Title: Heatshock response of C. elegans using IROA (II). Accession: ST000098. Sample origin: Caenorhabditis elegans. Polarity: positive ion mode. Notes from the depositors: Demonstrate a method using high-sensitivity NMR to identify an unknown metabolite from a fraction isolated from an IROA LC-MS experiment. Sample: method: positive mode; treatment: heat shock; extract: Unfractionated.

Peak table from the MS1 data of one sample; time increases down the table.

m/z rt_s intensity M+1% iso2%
290.1240 288 7.1e5 - -
288.1174 288 6.3e5 - -
277.1303 288 5.4e5 - -
244.1544 289 8.5e6 - -
245.1578 289 5.2e6 - -
225.1098 289 2.0e6 - -
158.0965 289 1.9e6 - -
167.1068 289 1.4e6 - -
118.1227 290 2.9e6 - -
223.1443 290 2.3e6 - -
230.1678 290 2.2e6 - -
228.1611 290 1.5e6 - -
224.1476 290 1.5e6 - -
229.1644 290 1.3e6 - -
165.1388 290 1.2e6 - -
235.1845 290 1.0e6 - -
123.0487 290 9.9e5 - -
187.0967 290 6.7e5 - -
227.1756 291 4.1e6 - -
141.0911 291 2.1e6 - -
97.5145 291 7.7e5 - -
326.1815 291 7.0e5 - -
322.0896 292 4.9e6 - -
323.0929 292 3.6e6 - -
313.1511 292 3.4e6 - -
334.1299 292 3.0e6 - -
335.1332 292 2.7e6 - -
452.2725 292 2.6e6 - -
437.2232 292 2.2e6 - -
311.1445 292 2.1e6 - -
342.1547 292 2.1e6 - -
450.2650 292 1.9e6 - -
333.1264 292 1.8e6 - -
324.0963 292 1.4e6 - -
123.0547 292 1.1e6 - -
357.2050 292 1.0e6 - -
332.1233 292 1.0e6 - -
431.1884 293 7.6e6 - -
432.1919 293 7.3e6 42 -
300.1075 293 6.6e6 - -
